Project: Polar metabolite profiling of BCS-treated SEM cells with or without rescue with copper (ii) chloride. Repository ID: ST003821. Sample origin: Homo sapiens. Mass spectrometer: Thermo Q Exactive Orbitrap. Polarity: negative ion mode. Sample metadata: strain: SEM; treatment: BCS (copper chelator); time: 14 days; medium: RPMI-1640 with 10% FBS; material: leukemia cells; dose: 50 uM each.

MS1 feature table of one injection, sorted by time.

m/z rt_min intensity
460.961 7.62 1.0e5
753.980 7.62 1.0e5
162.041 7.65 5.3e5
416.947 7.65 5.3e5
93.001 7.65 1.0e5
358.003 7.65 1.0e5
317.052 7.67 6.3e5
784.156 7.67 3.7e5
394.944 7.67 2.5e5
141.019 7.67 2.1e5
249.150 7.67 1.8e5
74.991 7.67 1.7e5
324.066 7.67 1.4e5
102.020 7.67 1.3e5
144.111 7.67 1.3e5
133.087 7.67 1.3e5
301.998 7.67 1.1e5
215.020 7.69 9.3e5
172.958 7.69 4.2e5
387.058 7.69 3.1e5
144.030 7.69 2.5e5
215.067 7.69 2.5e5
258.921 7.69 2.0e5
198.954 7.69 1.9e5
249.042 7.69 1.9e5
193.072 7.69 1.8e5
135.971 7.69 1.7e5
391.572 7.69 1.5e5
185.118 7.69 1.5e5
154.015 7.69 1.5e5
277.944 7.69 1.4e5
141.092 7.69 1.3e5
185.987 7.69 1.2e5
185.009 7.69 1.1e5
207.024 7.69 1.1e5
166.044 7.69 1.0e5
438.991 7.71 1.0e5
323.062 7.72 1.0e6
313.057 7.72 7.0e5
185.057 7.72 6.7e5
341.833 7.72 2.2e5
334.996 7.72 2.1e5
187.061 7.72 1.2e5
318.055 7.72 1.1e5
516.969 7.72 1.1e5
243.062 7.74 1.2e5
185.112 7.74 3.1e5
205.035 7.74 1.7e5
245.043 7.74 1.5e5
357.083 7.74 1.4e5
161.046 7.74 1.2e5
371.987 7.76 1.5e5
103.004 7.77 1.2e6
239.004 7.77 2.9e5
81.046 7.77 2.5e5
394.987 7.77 1.9e5
339.835 7.77 1.7e5
548.040 7.77 1.5e5
294.010 7.77 1.5e5
155.071 7.77 1.1e5
403.061 7.79 3.0e5
204.051 7.79 4.6e5
343.068 7.79 4.0e5
151.997 7.79 2.5e5
163.113 7.79 2.5e5
316.981 7.79 2.2e5
411.955 7.79 2.0e5
80.917 7.79 1.7e5
401.124 7.79 1.0e5
323.079 7.81 2.3e5
349.090 7.81 1.1e5
396.970 7.82 4.9e5
92.022 7.82 1.7e5
210.041 7.82 1.6e5
78.919 7.82 1.6e5
297.883 7.82 1.5e5
149.010 7.82 1.5e5
150.002 7.82 1.2e5
96.009 7.82 1.1e5
531.968 7.84 1.9e5
295.886 7.84 1.7e5
179.056 7.84 1.3e5
363.057 7.84 1.2e5
199.098 7.84 1.1e5
351.074 7.86 6.2e5
350.078 7.86 1.6e5
409.079 7.86 1.1e5
344.977 7.87 5.5e5
93.034 7.87 3.6e5
335.076 7.87 1.2e5
421.080 7.87 1.2e5
110.025 7.87 1.1e5
166.040 7.87 1.1e5
93.001 7.87 1.1e5
123.902 7.87 1.1e5
363.075 7.89 1.6e5
389.073 7.89 9.3e5
96.970 7.89 7.9e5
131.035 7.89 4.0e5
336.075 7.89 2.4e5
507.035 7.89 1.6e5
301.057 7.89 1.5e5
216.051 7.89 1.4e5
253.093 7.89 1.3e5
361.058 7.91 1.4e5
440.965 7.91 1.3e5
270.008 7.92 7.0e5
362.054 7.92 4.7e5
363.038 7.92 3.6e5
235.170 7.92 2.1e5
321.083 7.92 2.1e5
343.980 7.92 1.5e5
215.033 7.92 1.4e5
220.147 7.92 1.2e5
521.031 7.92 1.2e5
177.092 7.92 1.1e5
387.038 7.92 1.0e5
243.051 7.94 8.1e5
580.980 7.94 1.0e5
297.047 7.94 4.8e5
407.084 7.94 4.1e5
249.062 7.94 2.7e5
191.039 7.94 2.7e5
247.994 7.94 2.6e5
213.982 7.94 2.0e5
249.991 7.94 1.5e5
232.046 7.94 1.4e5
241.145 7.94 1.3e5
199.134 7.94 1.2e5
103.040 7.94 1.1e5
163.077 7.97 2.1e5
307.067 7.97 1.9e5
226.013 7.97 1.8e5
134.018 7.97 1.6e5
135.035 7.97 1.5e5
106.996 7.97 1.1e5
322.981 7.97 1.1e5
287.053 7.99 1.4e5
201.041 7.99 1.3e6
165.029 7.99 1.0e6
305.032 7.99 6.5e5
266.998 7.99 6.4e5
163.017 7.99 4.4e5
437.094 7.99 3.8e5
290.056 7.99 3.3e5
309.053 7.99 2.8e5
304.036 7.99 1.9e5
272.054 7.99 1.7e5
276.041 7.99 1.5e5
405.067 7.99 1.1e5
140.035 7.99 1.1e5
319.029 7.99 1.0e5
578.932 8.01 3.1e5
266.002 8.01 1.5e5
379.069 8.01 1.3e5
291.053 8.02 1.4e6
277.037 8.02 6.1e5
376.050 8.02 6.1e5
195.811 8.02 5.0e5
132.868 8.02 4.5e5
199.805 8.02 3.6e5
220.984 8.02 3.5e5
71.014 8.02 3.5e5
160.842 8.02 3.4e5
353.053 8.02 3.3e5
229.959 8.02 3.0e5
394.009 8.02 2.8e5
446.991 8.02 2.7e5
134.865 8.02 2.7e5
247.063 8.02 2.3e5
162.839 8.02 2.1e5
248.054 8.02 2.0e5
323.043 8.02 1.9e5
189.021 8.02 1.9e5
373.070 8.02 1.8e5
431.031 8.02 1.6e5
183.030 8.02 1.3e5
310.003 8.02 1.3e5
589.076 8.02 1.2e5
378.134 8.02 1.2e5
365.073 8.02 1.1e5
394.756 8.02 1.1e5
389.053 8.02 1.1e5
369.013 8.04 8.7e5
279.072 8.04 4.4e5
402.991 8.04 3.1e5
292.072 8.04 2.3e5
558.999 8.04 2.1e5
86.025 8.04 2.0e5
92.928 8.04 1.8e5
535.052 8.04 1.6e5
185.987 8.04 1.3e5
441.033 8.04 1.0e5
293.069 8.06 8.2e5
349.039 8.07 1.8e6
147.030 8.07 1.8e6
371.029 8.07 1.0e6
449.007 8.07 4.9e5
365.085 8.07 3.0e5
364.069 8.07 1.7e5
268.018 8.07 1.5e5
367.069 8.07 1.5e5
564.081 8.07 1.4e5
283.046 8.07 1.2e5
370.016 8.07 1.2e5
398.964 8.07 1.1e5
333.068 8.07 1.1e5
602.962 8.07 1.1e5
355.106 8.07 1.0e5
351.055 8.09 1.7e6
211.001 8.09 6.9e5
562.066 8.09 3.2e5
160.025 8.09 2.6e5
350.017 8.09 2.2e5
258.023 8.09 2.0e5
375.086 8.09 1.9e5
353.090 8.09 1.4e5
392.024 8.09 1.2e5
451.023 8.11 1.4e5
305.024 8.12 3.6e5
367.029 8.12 3.4e5
367.100 8.12 3.0e5
374.113 8.12 2.9e5
365.013 8.12 2.7e5
173.082 8.12 2.7e5
355.034 8.12 2.4e5
237.023 8.12 1.4e5
343.034 8.14 1.8e6
341.019 8.14 1.0e6
353.070 8.14 9.9e5
135.022 8.14 9.9e5
349.014 8.14 6.7e5
197.808 8.14 6.7e5
135.021 8.14 6.0e5
166.074 8.14 5.8e5
373.045 8.14 5.5e5
192.989 8.14 5.5e5
164.016 8.14 5.5e5
248.973 8.14 3.3e5
353.008 8.14 3.0e5
378.066 8.14 2.9e5
459.044 8.14 2.7e5
418.996 8.14 2.4e5
222.999 8.14 2.3e5
264.061 8.14 2.1e5
607.990 8.14 2.0e5
313.023 8.16 1.6e6
421.012 8.16 2.7e5
181.072 8.17 9.5e5
71.014 8.17 7.4e5
134.271 8.17 5.3e5
325.024 8.17 4.0e5
353.019 8.17 3.1e5
295.013 8.17 3.1e5
641.018 8.17 2.6e5
433.074 8.17 2.4e5
249.150 8.17 1.7e5
164.985 8.19 1.8e6
135.795 8.19 5.8e5
321.045 8.19 4.7e5
391.001 8.19 4.1e5
431.057 8.19 3.6e5
396.023 8.19 3.0e5
489.054 8.19 1.9e5
458.040 8.19 1.8e5
589.033 8.21 1.4e5
301.078 8.21 1.7e6
165.029 8.21 1.1e6
185.009 8.21 6.3e5
249.042 8.21 3.0e5
314.026 8.21 2.6e5
395.083 8.21 1.6e5
567.050 8.23 3.2e5
512.040 8.23 2.0e5
664.988 8.23 1.2e5
299.062 8.24 1.8e6
380.986 8.24 1.6e6
134.989 8.24 1.4e6
87.009 8.24 1.0e6
355.106 8.24 4.2e5
185.969 8.24 3.8e5
345.067 8.24 2.5e5
638.999 8.24 1.5e5
354.110 8.24 1.3e5
276.041 8.26 2.7e5
295.047 8.26 1.9e5
229.035 8.26 1.4e6
263.058 8.26 1.2e6
331.067 8.26 1.2e6
161.026 8.26 5.4e5
247.046 8.26 4.1e5
123.999 8.26 4.1e5
263.041 8.26 3.3e5
315.057 8.26 3.0e5
262.061 8.26 3.0e5
171.030 8.26 2.9e5
342.980 8.26 2.8e5
339.064 8.26 2.8e5
534.023 8.26 2.6e5
625.952 8.26 1.7e5
643.006 8.26 1.6e5
556.007 8.26 1.3e5
419.079 8.26 1.3e5
325.095 8.28 6.6e5
246.057 8.28 6.6e5
235.046 8.29 1.7e6
239.004 8.29 1.6e6
217.049 8.29 1.3e6
277.038 8.29 1.2e6
217.035 8.29 1.1e6
92.928 8.29 9.9e5
326.073 8.29 7.3e5
396.971 8.29 5.3e5
219.046 8.29 5.1e5
238.007 8.29 4.9e5
130.015 8.29 4.2e5
234.062 8.29 4.0e5
207.051 8.29 3.8e5
329.052 8.29 3.3e5
268.018 8.29 3.1e5
356.084 8.29 3.0e5
409.079 8.29 2.6e5
379.069 8.29 2.6e5
248.054 8.29 2.4e5
319.995 8.29 2.4e5
88.988 8.29 2.2e5
125.024 8.29 2.2e5
458.068 8.29 2.2e5
283.959 8.29 2.0e5
241.035 8.29 2.0e5
324.099 8.29 2.0e5
244.046 8.29 1.6e5
570.024 8.29 1.5e5
232.046 8.29 1.5e5
408.981 8.29 1.3e5
389.996 8.29 1.2e5
248.078 8.29 1.2e5
421.019 8.29 1.2e5
375.058 8.29 1.2e5
243.028 8.29 1.1e5
261.150 8.29 1.1e5
398.965 8.29 1.1e5
285.955 8.29 1.1e5
269.014 8.31 1.2e6
286.003 8.31 2.2e5
437.074 8.31 1.8e5
588.992 8.31 1.7e5
328.061 8.31 1.7e5
548.041 8.31 1.5e5
364.070 8.31 1.9e6
214.997 8.31 1.7e6
71.014 8.31 1.5e6
173.009 8.31 1.4e6
215.067 8.31 1.4e6
118.051 8.31 1.1e6
333.063 8.31 1.1e6
229.977 8.31 1.1e6
193.035 8.31 8.3e5
249.025 8.31 7.7e5
357.068 8.31 7.6e5
119.035 8.31 7.1e5
291.072 8.31 7.0e5
381.080 8.31 6.9e5
290.069 8.31 6.7e5
94.925 8.31 6.3e5
257.030 8.31 6.2e5
354.068 8.31 5.6e5
226.013 8.31 5.5e5
216.994 8.31 5.4e5
100.040 8.31 5.3e5
356.999 8.31 5.3e5
351.094 8.31 5.0e5
266.998 8.31 4.8e5
201.017 8.31 4.6e5
72.993 8.31 4.2e5
216.052 8.31 4.2e5
294.010 8.31 4.2e5
141.031 8.31 4.2e5
294.994 8.31 3.7e5
201.041 8.31 3.7e5
205.036 8.31 3.7e5
261.062 8.31 3.7e5
187.025 8.31 3.7e5
305.052 8.31 3.1e5
212.002 8.31 2.9e5
307.067 8.31 2.9e5
83.014 8.31 2.9e5
291.036 8.31 2.7e5
261.073 8.31 2.6e5
320.080 8.31 2.4e5
243.051 8.31 2.4e5
303.036 8.31 2.4e5
285.025 8.31 2.3e5
291.053 8.31 2.2e5
116.035 8.31 2.1e5
289.072 8.31 2.1e5
440.030 8.31 2.0e5
301.057 8.31 2.0e5
189.021 8.31 1.8e5
262.074 8.31 1.7e5
